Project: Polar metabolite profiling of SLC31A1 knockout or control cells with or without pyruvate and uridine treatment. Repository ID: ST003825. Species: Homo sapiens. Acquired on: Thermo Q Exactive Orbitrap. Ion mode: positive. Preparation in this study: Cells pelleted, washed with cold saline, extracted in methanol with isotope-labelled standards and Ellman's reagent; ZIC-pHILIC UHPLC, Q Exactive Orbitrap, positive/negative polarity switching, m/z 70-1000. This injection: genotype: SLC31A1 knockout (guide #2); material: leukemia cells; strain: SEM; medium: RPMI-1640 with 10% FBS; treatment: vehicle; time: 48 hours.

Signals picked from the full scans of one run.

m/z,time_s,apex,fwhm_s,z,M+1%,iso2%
419.081,569,2.2e6,15,1,16,-
454.118,569,9.2e5,16,1,16,-
437.091,569,8.4e5,30,1,18,-
139.123,569,8.1e5,33,-,-,-
339.107,570,9.9e5,10,-,-,-
367.138,572,1.7e7,10,1,10,2
98.984,572,1.0e6,7,-,-,-
156.042,572,6.8e5,13,-,-,-
184.073,573,4.7e8,16,1,5,1
262.050,573,5.6e6,18,1,5,3
125.000,573,3.1e6,15,-,-,-
206.055,573,2.0e6,15,-,-,-
185.071,573,1.6e6,16,-,-,-
159.076,573,7.9e5,18,-,-,-
710.113,573,5.9e5,13,1,24,-
86.096,573,5.3e5,9,-,-,-
688.129,575,4.0e6,12,1,27,13
399.143,575,3.0e6,16,1,17,3
131.118,575,1.3e6,22,-,-,-
176.103,575,1.1e6,13,-,-,-
139.055,575,5.7e5,13,-,-,-
184.080,576,2.3e6,12,-,-,-
184.009,576,1.2e6,10,-,-,-
398.080,576,6.7e5,10,-,-,-
505.069,577,3.2e7,15,1,21,9
508.072,577,3.3e6,15,1,17,8
477.080,579,1.7e6,25,1,22,-
527.052,579,7.6e5,13,1,23,-
321.092,580,1.6e6,19,1,15,6
173.021,583,2.9e6,10,-,-,-
184.142,583,5.5e5,13,-,-,-
250.092,588,4.0e6,13,1,9,-
320.060,588,5.8e5,24,1,16,-
294.082,588,5.2e5,71,1,12,-
165.087,589,2.6e6,6,-,-,-
278.087,589,1.2e6,15,1,8,-
210.061,589,9.4e5,25,1,10,40
192.050,589,9.1e5,40,1,8,10
611.098,589,6.9e5,16,1,21,-
428.035,591,3.0e7,15,1,11,3
855.058,591,1.4e6,12,1,24,10
450.018,591,9.4e5,27,-,-,-
232.081,591,4.4e5,42,-,-,-
230.066,592,7.9e6,16,1,11,1
136.062,592,2.0e6,27,1,6,-
102.055,592,1.2e6,9,-,-,-
491.032,592,7.0e5,16,1,28,14
348.069,592,4.6e5,30,-,-,-
166.071,594,5.1e7,16,1,6,1
296.063,594,1.7e6,13,1,10,-
320.108,594,1.3e6,13,1,12,-
120.066,594,9.0e5,33,-,-,-
245.113,594,6.3e5,13,-,-,-
325.042,594,4.8e5,13,-,-,-
138.055,594,4.3e5,16,-,-,-
608.088,595,1.8e6,15,1,23,6
204.086,597,6.0e5,18,-,-,-
83.060,598,8.5e5,176,-,-,-
293.098,600,4.1e6,30,1,11,2
360.113,601,1.1e6,24,1,12,-
275.087,603,1.2e6,26,1,13,-
231.097,604,6.3e5,21,1,10,-
291.082,606,6.9e5,12,1,9,-
337.087,607,2.2e6,14,1,12,2
248.076,607,5.5e5,14,1,11,-
365.068,610,7.5e5,23,1,10,-
349.053,610,5.6e5,14,1,12,-
136.062,621,8.1e5,50,-,-,-
263.124,622,5.3e5,12,1,10,-
335.073,624,6.0e5,12,1,12,-
139.123,625,8.1e5,415,-,-,-
348.055,632,4.2e5,15,-,-,-
342.102,633,9.8e5,20,1,12,-
393.102,635,1.1e6,18,1,16,-
340.086,636,1.3e6,17,1,12,3
249.061,636,5.0e5,12,1,10,-
442.062,638,4.7e5,21,1,13,-
226.056,639,9.3e5,17,-,-,-
231.011,639,6.6e5,17,1,6,-
365.081,644,6.5e6,24,1,14,2
210.061,644,2.9e6,14,1,7,2
584.087,645,9.2e5,14,1,19,5
382.078,647,7.9e5,24,1,13,-
405.008,648,3.2e6,15,1,10,3
508.002,648,8.9e5,17,1,9,-
422.035,650,2.9e6,15,1,10,3
426.990,650,4.9e5,15,1,11,-
291.130,654,1.1e6,12,1,10,-
177.051,656,2.2e6,11,1,6,-
134.045,656,1.5e6,11,1,5,-
364.065,656,1.5e6,14,-,-,-
199.033,656,4.3e5,11,-,-,-
362.119,660,1.3e6,14,1,14,-
470.113,660,6.1e5,17,1,19,-
360.113,663,1.5e6,14,1,13,-
365.068,663,9.3e5,15,-,-,-
307.065,663,7.5e5,15,1,12,-
305.097,665,1.3e6,12,1,12,-
277.103,668,4.7e5,12,1,13,-
404.024,671,1.9e6,15,1,10,2
347.071,682,1.4e6,17,1,11,7
364.098,682,1.2e6,14,1,12,-
164.067,685,1.0e6,18,1,4,14
123.040,685,6.8e5,17,1,4,16
184.108,686,6.0e5,70,-,-,-
195.025,686,5.9e5,14,-,-,-
366.065,688,8.0e5,17,1,12,-
307.077,688,6.6e5,12,1,10,-
322.076,693,1.2e6,14,1,11,-
201.040,702,8.5e5,15,1,8,-
164.103,702,7.8e5,49,1,6,-
364.098,705,1.0e6,14,1,14,-
444.030,706,4.0e6,17,1,11,3
307.077,709,5.2e5,14,-,-,-
361.039,719,1.0e6,17,1,15,-
148.061,719,6.3e5,6,-,-,-
378.065,719,6.3e5,17,1,14,-
383.021,719,4.9e5,17,1,14,-
400.088,726,9.7e5,14,1,12,-
480.098,728,5.4e5,18,1,20,-
263.087,729,4.5e5,11,1,11,-
306.093,731,1.6e6,12,1,11,2
328.074,731,4.9e5,14,1,13,-
402.086,732,5.9e5,15,1,14,-
133.097,749,5.3e5,23,1,7,-
366.065,762,9.1e5,17,1,14,3
371.021,762,5.0e5,17,1,13,-
101.071,766,1.1e6,43,-,-,-
101.071,796,7.5e5,54,-,-,-
322.076,800,6.4e6,12,1,12,3
344.058,800,4.1e6,14,1,12,2
367.133,800,8.8e5,12,1,14,3
304.066,800,6.1e5,12,1,12,-
360.032,800,6.0e5,14,-,-,-
665.126,800,5.0e5,9,1,27,-
155.127,806,7.4e5,6,-,-,-
147.113,811,4.2e5,9,-,-,-
155.127,817,1.8e6,20,-,-,-
137.104,817,9.0e5,22,-,-,-
130.086,817,5.9e5,22,1,7,-
175.119,825,6.9e5,5,-,-,-
175.119,836,2.4e7,8,-,-,-
175.119,847,4.8e7,20,1,7,-
176.116,847,6.5e5,23,1,7,-
197.101,847,5.4e5,22,1,7,-
158.092,847,5.3e5,25,1,7,-
185.127,848,1.3e7,25,-,-,-
171.149,848,7.1e5,31,-,-,-
184.124,848,5.5e5,25,-,-,-
74.096,857,1.5e6,299,-,-,-
74.096,876,1.4e6,11,-,-,-
74.096,913,1.4e6,17,-,-,-
171.149,915,6.4e5,22,-,-,-
74.096,918,1.2e6,6,-,-,-
74.096,926,1.3e6,11,-,-,-
171.149,926,6.6e5,11,-,-,-
74.096,934,1.2e6,8,-,-,-
171.149,944,6.3e5,31,-,-,-
74.096,954,1.3e6,14,-,-,-
164.067,974,5.0e5,92,-,-,-
171.149,976,6.4e5,8,-,-,-
74.096,982,1.1e6,9,-,-,-
176.103,982,6.9e5,33,1,7,-
74.096,996,1.3e6,8,-,-,-
171.149,1000,6.3e5,8,-,-,-
74.096,1005,1.3e6,9,-,-,-
164.103,1010,1.0e6,28,1,5,-
128.954,1010,5.7e5,58,-,-,-
165.087,1010,5.3e5,12,-,-,-
164.103,1014,1.0e6,23,1,5,-
74.096,1016,1.2e6,8,-,-,-
165.087,1019,1.6e6,9,-,-,-
74.096,1021,1.4e6,8,-,-,-
139.123,1021,6.8e5,187,-,-,-
171.149,1024,6.3e5,22,-,-,-
165.087,1030,3.2e6,11,-,-,-
128.954,1030,8.8e5,20,-,-,-
165.087,1036,3.5e6,16,1,5,-
74.096,1038,1.3e6,6,-,-,-
128.954,1038,9.6e5,8,-,-,-
128.954,1046,2.3e6,8,-,-,-
74.096,1056,1.6e6,11,-,-,-
171.149,1058,7.1e5,146,-,-,-
128.948,1064,2.1e6,19,-,-,-
74.096,1064,1.6e6,31,-,-,-
128.946,1064,8.1e5,10,-,-,-
128.916,1068,9.2e5,12,-,-,-
398.883,1068,4.4e5,26,-,-,-
252.928,1070,4.5e6,31,-,-,-
694.841,1070,1.8e6,28,-,-,-
128.993,1070,1.2e6,16,-,-,-
778.822,1070,1.2e6,28,-,-,-
128.960,1070,1.0e6,31,-,-,-
146.165,1070,5.9e5,167,-,-,-
946.785,1070,4.3e5,18,-,-,-
937.773,1071,6.4e5,20,1,30,-
234.927,1071,5.1e5,32,-,-,-
82.026,1071,5.1e5,31,-,-,-
84.963,1071,4.7e5,13,-,-,-
645.806,1071,4.6e5,15,-,-,-
128.953,1073,3.4e8,31,1,1,1
340.880,1073,5.4e7,26,1,4,2
446.845,1073,2.2e7,26,1,5,-
552.811,1073,9.9e6,23,1,7,-
658.771,1073,3.5e6,23,1,9,6
826.735,1073,1.0e6,20,1,11,-
382.877,1073,7.6e5,25,-,-,-
707.805,1073,7.4e5,23,-,-,-
685.823,1073,7.1e5,22,-,-,-
665.817,1073,5.8e5,22,-,-,-
718.797,1073,5.1e5,20,-,-,-
910.718,1073,4.9e5,13,-,-,-
729.789,1073,4.6e5,12,-,-,-
802.777,1073,4.3e5,23,-,-,-
917.763,1073,4.2e5,23,-,-,-
234.917,1074,1.1e8,29,1,2,1
274.910,1074,9.5e7,28,1,3,2
318.899,1074,1.5e7,28,1,4,2
486.838,1074,1.2e7,23,1,5,-
296.917,1074,8.4e6,31,1,5,-
486.864,1074,6.2e6,26,-,-,-
654.826,1074,4.8e6,22,1,9,6
592.827,1074,4.2e6,23,-,-,-
314.902,1074,4.0e6,26,1,4,-
614.806,1074,3.8e6,23,1,10,4
636.789,1074,3.5e6,23,1,8,-
738.807,1074,2.9e6,23,1,13,5
822.789,1074,2.5e6,23,1,16,-
420.866,1074,1.9e6,25,-,-,-
782.768,1074,1.9e6,20,1,15,-
358.891,1074,1.8e6,26,-,-,-
720.770,1074,1.8e6,25,1,9,-
760.785,1074,1.7e6,22,1,10,-
804.752,1074,1.6e6,23,-,-,-
928.755,1074,1.5e6,22,1,14,-
844.766,1074,1.1e6,16,-,-,-
698.760,1074,1.0e6,23,-,-,-
853.785,1074,1.0e6,19,1,19,-
780.796,1074,9.7e5,16,-,-,-
727.816,1074,8.5e5,22,-,-,-
696.814,1074,7.4e5,22,-,-,-
169.980,1074,7.4e5,31,-,-,-
875.769,1074,7.0e5,13,-,-,-
316.919,1074,6.3e5,25,-,-,-
105.042,1074,6.3e5,26,-,-,-
634.815,1074,6.0e5,19,-,-,-
886.758,1074,5.3e5,12,-,-,-
842.794,1074,4.8e5,23,-,-,-
209.972,1074,4.7e5,31,-,-,-
106.971,1074,4.4e5,32,-,-,-
168.946,1076,4.2e7,31,1,1,-
402.881,1076,9.8e6,28,1,6,-
208.938,1076,8.4e6,29,-,-,-
464.881,1076,5.9e6,28,1,10,5
530.828,1076,4.5e6,23,1,6,4
716.824,1076,3.7e6,23,1,9,-
676.804,1076,3.6e6,23,1,11,6
128.948,1076,2.5e6,22,-,-,-
610.860,1076,1.8e6,28,1,10,-
769.804,1076,1.4e6,10,1,14,-
764.730,1076,1.3e6,23,1,13,-
742.753,1076,7.9e5,22,-,-,-
791.787,1076,6.5e5,18,-,-,-
749.794,1076,6.1e5,19,-,-,-
643.834,1076,6.1e5,19,-,-,-
866.750,1076,5.7e5,12,-,-,-
541.819,1076,5.6e5,16,-,-,-
605.790,1076,5.5e5,18,-,-,-
623.824,1076,5.3e5,22,-,-,-
612.832,1076,5.2e5,22,-,-,-
442.899,1076,4.5e5,29,-,-,-
104.008,1076,4.5e5,34,-,-,-
380.873,1077,3.5e7,26,1,4,-
424.863,1077,1.0e7,26,1,6,-
570.844,1077,5.7e6,23,1,8,-
592.801,1077,3.5e6,23,-,-,-
212.936,1077,3.3e6,31,-,-,-
698.787,1077,2.9e6,23,1,15,-
906.771,1077,2.4e6,23,1,15,-
128.949,1077,1.9e6,29,-,-,-
990.753,1077,1.4e6,23,-,-,-
128.914,1077,1.3e6,19,-,-,-
864.777,1077,8.5e5,25,-,-,-
895.780,1077,8.3e5,20,-,-,-
448.849,1077,6.7e5,22,-,-,-
948.757,1077,6.5e5,22,-,-,-
833.781,1077,6.5e5,18,-,-,-
758.812,1077,6.0e5,23,-,-,-
950.731,1077,6.0e5,23,1,32,-
954.677,1077,5.9e5,23,-,-,-
674.831,1077,5.6e5,15,-,-,-
959.750,1077,4.5e5,22,-,-,-
939.745,1077,4.5e5,15,-,-,-
508.846,1078,5.4e6,23,1,8,4
526.883,1078,4.4e6,28,1,8,5
548.866,1078,4.1e6,28,1,9,4
800.806,1078,2.6e6,22,-,-,-
884.787,1078,2.2e6,23,-,-,-
968.769,1078,1.7e6,22,-,-,-
274.935,1078,1.3e6,31,-,-,-
354.894,1078,1.2e6,26,-,-,-
358.917,1078,1.1e6,29,-,-,-
811.798,1078,9.6e5,18,-,-,-
234.908,1078,6.5e5,19,-,-,-
979.761,1078,5.9e5,19,-,-,-
932.700,1078,4.7e5,25,-,-,-
862.804,1078,4.5e5,18,-,-,-
632.843,1080,4.3e6,25,1,8,-
274.895,1080,7.1e5,29,-,-,-
128.963,1081,4.6e5,26,-,-,-
128.992,1083,1.0e6,9,-,-,-
113.107,1083,4.7e5,661,-,-,-
144.927,1084,1.8e6,6,-,-,-
568.782,1093,6.1e5,15,-,-,-
462.819,1095,1.5e6,13,1,6,7
502.812,1095,8.4e5,12,-,-,-
440.837,1095,5.8e5,15,-,-,-
542.858,1095,5.6e5,15,-,-,-
290.884,1096,7.4e6,15,1,3,7
356.855,1096,3.8e6,13,1,3,6
396.847,1096,2.4e6,15,1,4,-
334.873,1096,1.3e6,15,1,5,-
418.855,1096,8.6e5,13,-,-,-
480.856,1096,5.7e5,15,-,-,-
502.838,1096,5.5e5,13,-,-,-
250.892,1098,1.0e7,18,1,3,7
228.910,1098,4.9e5,21,-,-,-
184.920,1099,5.0e6,21,1,1,7
224.912,1099,8.0e5,19,-,-,-
312.891,1099,7.8e5,18,-,-,-
268.902,1099,7.7e5,16,-,-,-
94.929,1099,6.6e5,6,-,-,-
144.927,1101,4.1e7,26,1,1,6
372.828,1101,1.8e6,18,1,5,14
412.821,1101,1.1e6,17,1,5,15
478.793,1101,7.5e5,14,1,5,14
306.857,1102,3.3e6,20,1,3,14
350.847,1102,6.4e5,24,-,-,-
266.865,1104,5.1e6,23,1,2,14
78.956,1104,3.3e6,12,-,-,-
200.894,1105,2.4e6,23,-,-,-
388.803,1105,8.5e5,20,1,4,18
428.795,1105,5.1e5,21,-,-,-
160.901,1107,2.0e7,23,1,1,15
282.839,1108,1.9e6,20,1,2,22
94.930,1108,1.8e6,20,-,-,-
322.831,1108,1.3e6,20,1,3,22
176.875,1110,3.6e6,14,1,1,23
216.868,1110,5.5e5,20,-,-,-
74.096,1130,1.3e6,95,-,-,-
340.881,1137,6.3e5,37,-,-,-
160.901,1164,9.5e5,36,-,-,-
144.928,1180,2.0e6,8,-,-,-
171.149,1187,6.0e5,11,-,-,-
128.954,1189,2.9e6,9,-,-,-
144.928,1189,1.7e6,11,-,-,-
